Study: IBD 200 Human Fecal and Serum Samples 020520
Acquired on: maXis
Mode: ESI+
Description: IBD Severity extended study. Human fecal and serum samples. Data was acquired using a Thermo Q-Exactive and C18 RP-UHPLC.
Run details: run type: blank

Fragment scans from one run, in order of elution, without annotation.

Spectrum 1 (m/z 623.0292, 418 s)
**MAJOR [>20%]** 477.9916 / 540.0062 / 558.0200 / 623.0306
**MODERATE [5-20%]** 393.9733 / 413.9748 / 415.9697 / 455.9879 / 475.9965 / 541.0127

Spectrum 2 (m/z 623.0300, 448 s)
**MAJOR [>20%]** 477.9911 / 540.0063 / 558.0141 / 623.0323
**MODERATE [5-20%]** 331.9545 / 393.9723 / 413.9774 / 455.9899 / 475.9931 / 541.0080

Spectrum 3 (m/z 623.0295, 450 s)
**MAJOR [>20%]** 477.9903 / 540.0065 / 558.0163 / 623.0314
**MODERATE [5-20%]** 393.9728 / 413.9768 / 415.9731 / 455.9895 / 475.9918 / 541.0059

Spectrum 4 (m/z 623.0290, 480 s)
**MAJOR [>20%]** 477.9908 / 540.0070 / 623.0314
**MODERATE [5-20%]** 393.9732 / 413.9807 / 415.9733 / 455.9872 / 475.9908 / 541.0085 / 558.0170

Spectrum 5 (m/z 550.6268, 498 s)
**MAJOR [>20%]** 550.6294
**MODERATE [5-20%]** 340.8816 / 343.0962

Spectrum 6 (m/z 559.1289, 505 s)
**MAJOR [>20%]** 559.1303
**MINOR [<5%]** 139.0341 / 307.1540

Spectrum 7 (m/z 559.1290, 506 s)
**MAJOR [>20%]** 559.1306
**MINOR [<5%]** 158.9658 / 180.0533 / 184.8889 / 209.0786 / 225.0612 / 329.0872 / 357.0663

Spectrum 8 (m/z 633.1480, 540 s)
**MAJOR [>20%]** 633.1493
**MINOR [<5%]** 73.0446 / 80.9464 / 123.0423 / 225.0657 / 266.9959 / 355.0751 / 356.0741 / 357.0704 / 360.0323

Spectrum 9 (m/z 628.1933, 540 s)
**MAJOR [>20%]** 223.0641 / 281.0520 / 341.0185 / 355.0705 / 371.1038
**MODERATE [5-20%]** 73.0488 / 299.0595 / 300.0610 / 356.0728 / 359.0311

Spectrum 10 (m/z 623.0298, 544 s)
**MAJOR [>20%]** 477.9898 / 540.0057 / 558.0176 / 623.0312
**MODERATE [5-20%]** 393.9717 / 413.9773 / 415.9747 / 455.9859 / 475.9973 / 541.0076

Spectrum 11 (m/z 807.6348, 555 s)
**MAJOR [>20%]** 184.0737
**MODERATE [5-20%]** 185.0732 / 751.5214
**MINOR [<5%]** 624.5666 / 627.5308

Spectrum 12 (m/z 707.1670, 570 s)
**MAJOR [>20%]** 707.1661
**MINOR [<5%]** 117.9587 / 184.8901 / 299.0633 / 355.0666 / 356.0731 / 357.0706 / 358.0696 / 361.0151 / 373.0993

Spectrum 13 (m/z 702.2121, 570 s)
**MAJOR [>20%]** 223.0634 / 285.0083 / 297.0853 / 341.0170 / 355.0689 / 356.0695 / 357.0656 / 359.0288 / 371.0999 / 429.0882

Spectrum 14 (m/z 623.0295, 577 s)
**MAJOR [>20%]** 477.9893 / 540.0042 / 623.0293
**MODERATE [5-20%]** 393.9683 / 413.9740 / 415.9698 / 455.9875 / 475.9896 / 541.0083 / 558.0127

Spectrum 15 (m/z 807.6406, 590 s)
**MAJOR [>20%]** 184.0732
**MODERATE [5-20%]** 86.0965 / 146.9821 / 627.5294 / 748.5507 / 751.5252
**MINOR [<5%]** 124.9964 / 749.5159

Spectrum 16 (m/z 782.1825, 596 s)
**MAJOR [>20%]** 184.0729
**MODERATE [5-20%]** 431.0950 / 516.8125 / 779.3904 / 782.1768
**MINOR [<5%]** 417.0857

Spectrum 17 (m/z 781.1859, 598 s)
**MAJOR [>20%]** 781.1810
**MODERATE [5-20%]** 184.0734 / 355.0692 / 356.0677 / 357.0659
**MINOR [<5%]** 360.0240 / 361.0276 / 371.0966 / 372.1086 / 430.0847

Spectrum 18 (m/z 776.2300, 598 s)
**MAJOR [>20%]** 184.0740 / 223.0631 / 281.0487 / 299.0601 / 355.0656 / 356.0652 / 357.0653 / 359.0276 / 371.1001 / 429.0881

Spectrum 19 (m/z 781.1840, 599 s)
**MAJOR [>20%]** 184.0738 / 781.1821
**MODERATE [5-20%]** 223.0622 / 355.0663 / 356.0723 / 357.0642 / 372.1024
**MINOR [<5%]** 281.0477 / 299.0578 / 431.0891

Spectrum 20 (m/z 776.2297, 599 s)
**MAJOR [>20%]** 184.0739 / 223.0628 / 299.0612 / 341.0164 / 355.0670 / 356.0673 / 359.0244 / 371.1000 / 429.0876 / 445.1180

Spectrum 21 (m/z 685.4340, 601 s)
**MAJOR [>20%]** 685.4287
**MODERATE [5-20%]** 184.8874 / 190.9015 / 197.0787 / 323.1421
**MINOR [<5%]** 291.1454 / 459.2060

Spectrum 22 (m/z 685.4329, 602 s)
**MAJOR [>20%]** 685.4303
**MODERATE [5-20%]** 80.9471 / 125.0225 / 181.0848 / 683.5369
**MINOR [<5%]** 164.0878 / 358.1171 / 628.5303

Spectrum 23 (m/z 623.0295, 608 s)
**MAJOR [>20%]** 477.9846 / 540.0012 / 623.0272
**MODERATE [5-20%]** 393.9675 / 413.9773 / 415.9694 / 455.9835 / 475.9903 / 541.0039 / 558.0129

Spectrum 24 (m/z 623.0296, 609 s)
**MAJOR [>20%]** 477.9857 / 540.0034 / 558.0140 / 623.0270
**MODERATE [5-20%]** 331.9529 / 393.9684 / 415.9693 / 455.9837 / 475.9904 / 541.0028

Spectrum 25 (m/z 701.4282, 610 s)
**MAJOR [>20%]** 701.4241
**MODERATE [5-20%]** 355.0628
**MINOR [<5%]** 97.1029 / 223.0658 / 352.7934 / 356.0703 / 359.0345 / 371.1684 / 445.1170 / 555.2274

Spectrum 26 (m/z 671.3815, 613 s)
**MAJOR [>20%]** 671.3759
**MODERATE [5-20%]** 338.3311
**MINOR [<5%]** 209.0743 / 251.1221 / 308.1566 / 321.3082 / 401.1716 / 669.3249 / 669.4097 / 669.5392

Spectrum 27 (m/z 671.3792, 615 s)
**MAJOR [>20%]** 671.3782
**MODERATE [5-20%]** 338.3394 / 669.3535
**MINOR [<5%]** 261.1834 / 381.1509 / 431.2786

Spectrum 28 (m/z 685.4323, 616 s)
**MAJOR [>20%]** 685.4315
**MODERATE [5-20%]** 235.1254 / 267.1180 / 311.1359 / 683.4363
**MINOR [<5%]** 116.9570 / 277.1426 / 317.2092 / 342.7643

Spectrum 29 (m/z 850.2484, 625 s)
**MAJOR [>20%]** 355.0668 / 356.0669 / 371.0983 / 372.0998 / 429.0872
**MODERATE [5-20%]** 223.0617 / 299.0593 / 357.0651 / 359.0248 / 445.1147

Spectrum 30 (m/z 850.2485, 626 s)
**MAJOR [>20%]** 223.0623 / 299.0594 / 355.0669 / 356.0672 / 371.0984 / 429.0850
**MODERATE [5-20%]** 357.0654 / 359.0264 / 372.0995 / 445.1150

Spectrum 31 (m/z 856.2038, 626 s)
**MAJOR [>20%]** 355.0665 / 356.0679 / 357.0652 / 358.0664 / 373.0977 / 856.1971
**MODERATE [5-20%]** 281.0485 / 299.0627 / 429.0864 / 431.0855

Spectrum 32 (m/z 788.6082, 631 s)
**MAJOR [>20%]** 184.0715
**MODERATE [5-20%]** 124.0846 / 369.1604 / 495.2775 / 551.3201 / 607.3792 / 663.4464 / 664.4625 / 786.1771 / 788.6142

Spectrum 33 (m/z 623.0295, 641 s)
**MAJOR [>20%]** 477.9846 / 539.9988 / 558.0074 / 623.0247
**MODERATE [5-20%]** 393.9635 / 413.9736 / 415.9652 / 455.9794 / 475.9889 / 541.0032

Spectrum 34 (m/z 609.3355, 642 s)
**MAJOR [>20%]** 609.3309
**MODERATE [5-20%]** 165.0544 / 607.3127 / 607.3517
**MINOR [<5%]** 64.9756 / 181.0781 / 235.1303 / 254.1023 / 365.1452 / 441.2042

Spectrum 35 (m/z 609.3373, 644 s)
**MAJOR [>20%]** 609.3325
**MODERATE [5-20%]** 177.0857 / 181.0787 / 237.1079 / 251.1197 / 383.1979 / 487.2959 / 606.4199 / 607.2847 / 607.3310

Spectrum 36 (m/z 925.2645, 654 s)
**MAJOR [>20%]** 341.0213 / 355.0616 / 356.0693 / 357.0642 / 359.0221 / 371.0924 / 372.0962 / 429.0808 / 445.1074 / 446.1116

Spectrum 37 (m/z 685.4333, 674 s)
**MAJOR [>20%]** 685.4144
**MINOR [<5%]** 685.5687

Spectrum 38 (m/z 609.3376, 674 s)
**MAJOR [>20%]** 123.0402 / 200.9457 / 221.1047 / 237.0985 / 254.0171 / 283.2563 / 451.2690 / 606.3743 / 607.3081 / 607.4108

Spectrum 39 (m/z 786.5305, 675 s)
**MAJOR [>20%]** 122.0917 / 124.0829 / 551.3082 / 607.3710 / 663.4335
**MODERATE [5-20%]** 495.2440 / 552.3162 / 608.3788 / 664.4393 / 665.4323

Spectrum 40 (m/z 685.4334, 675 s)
**MAJOR [>20%]** 685.4142

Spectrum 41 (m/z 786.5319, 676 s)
**MAJOR [>20%]** 124.0837 / 551.3120 / 607.3705 / 663.4327
**MODERATE [5-20%]** 122.0929 / 125.0855 / 495.2466 / 552.3132 / 608.3779 / 664.4376

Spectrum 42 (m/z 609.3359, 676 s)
**MAJOR [>20%]** 123.0380 / 161.0132 / 200.9467 / 205.0395 / 223.0861 / 226.9471 / 249.1005 / 339.1326 / 568.9616 / 607.2913

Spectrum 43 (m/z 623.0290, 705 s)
**MAJOR [>20%]** 158.9553 / 477.9670 / 539.9809 / 557.9866
**MODERATE [5-20%]** 123.0362 / 226.9425 / 311.1324 / 313.1065 / 475.9668 / 619.4034

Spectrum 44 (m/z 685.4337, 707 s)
**MAJOR [>20%]** 217.0933 / 226.9434 / 253.0928 / 265.0948 / 683.3310 / 683.3936 / 683.5690 / 683.6085

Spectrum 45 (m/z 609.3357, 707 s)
**MAJOR [>20%]** 193.0759 / 235.1168 / 249.0998 / 293.1607 / 335.1900 / 337.1831 / 437.1778 / 606.4011 / 607.2897 / 607.3829

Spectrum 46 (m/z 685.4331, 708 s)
**MAJOR [>20%]** 90.9708 / 123.0360 / 226.9380 / 310.1245 / 329.1444 / 345.1364 / 369.1718 / 407.1875 / 681.6743

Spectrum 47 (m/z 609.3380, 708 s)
**MAJOR [>20%]** 123.0334 / 134.9958 / 158.9574 / 252.9531 / 293.1307 / 295.1408 / 349.1467 / 606.3378 / 606.3812 / 607.3268

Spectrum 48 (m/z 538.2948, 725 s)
**MAJOR [>20%]** 200.9453 / 216.9163 / 226.9459 / 336.9122 / 536.5956
**MODERATE [5-20%]** 158.9576 / 217.9188 / 218.9130 / 299.2964 / 536.2708

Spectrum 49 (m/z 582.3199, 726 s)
**MAJOR [>20%]** 89.0581 / 90.9723 / 216.9120 / 226.9422 / 248.0486 / 378.8486 / 404.9199 / 566.2922 / 580.6281

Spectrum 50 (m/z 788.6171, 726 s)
**MAJOR [>20%]** 184.0665
**MODERATE [5-20%]** 185.0705 / 226.9433

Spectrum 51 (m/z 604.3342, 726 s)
**MAJOR [>20%]** 200.9454 / 216.9151 / 226.9430 / 264.9184 / 328.8878 / 336.9131 / 396.8515 / 470.8528 / 578.6197 / 601.3102

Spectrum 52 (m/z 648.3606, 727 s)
**MAJOR [>20%]** 216.9147 / 226.9427 / 306.8890 / 336.9074 / 362.9190 / 374.9058 / 442.8863 / 513.2689 / 581.9622 / 601.3291

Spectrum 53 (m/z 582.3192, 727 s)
**MAJOR [>20%]** 216.9124 / 226.9410 / 243.9359 / 385.8744 / 557.2807 / 557.9357 / 558.2803 / 580.2878 / 580.3400 / 580.6239

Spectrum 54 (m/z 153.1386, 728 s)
**MAJOR [>20%]** 96.0769 / 97.0725 / 98.0793 / 111.0865 / 125.1011 / 137.1009
**MODERATE [5-20%]** 69.0661 / 107.0672 / 124.0954 / 135.0954

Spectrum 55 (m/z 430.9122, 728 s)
**MAJOR [>20%]** 90.9728 / 158.9570 / 226.9407

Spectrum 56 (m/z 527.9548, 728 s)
**MAJOR [>20%]** 90.9729 / 158.9547 / 166.0810 / 200.9413 / 226.9404 / 311.0703 / 484.2482 / 494.2458 / 512.2575 / 525.2582

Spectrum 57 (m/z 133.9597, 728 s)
**MAJOR [>20%]** 62.9273 / 64.9251 / 106.0597 / 120.0754 / 121.0835
**MODERATE [5-20%]** 77.0355 / 79.0513 / 80.0457 / 93.0603 / 119.0532

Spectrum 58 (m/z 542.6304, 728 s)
**MAJOR [>20%]** 200.9435 / 336.9130
**MODERATE [5-20%]** 158.9585 / 226.9429 / 404.8998
**MINOR [<5%]** 201.9486 / 498.5880

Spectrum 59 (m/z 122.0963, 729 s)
**MAJOR [>20%]** 77.0370 / 79.0533 / 106.0631 / 107.0699 / 120.0784 / 122.0945
**MODERATE [5-20%]** 65.0380 / 80.0499 / 92.0471 / 105.0414

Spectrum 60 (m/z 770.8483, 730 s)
**MAJOR [>20%]** 226.9468 / 362.9170 / 430.9042
**MODERATE [5-20%]** 158.9589 / 294.9327 / 498.8931

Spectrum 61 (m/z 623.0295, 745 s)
**MAJOR [>20%]** 477.9891 / 540.0067 / 558.0165 / 623.0316
**MODERATE [5-20%]** 393.9728 / 413.9758 / 415.9723 / 455.9876 / 475.9928 / 541.0104

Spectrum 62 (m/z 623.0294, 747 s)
**MAJOR [>20%]** 477.9899 / 540.0063 / 558.0178 / 623.0321
**MODERATE [5-20%]** 393.9721 / 413.9770 / 415.9729 / 455.9879 / 475.9927 / 541.0088
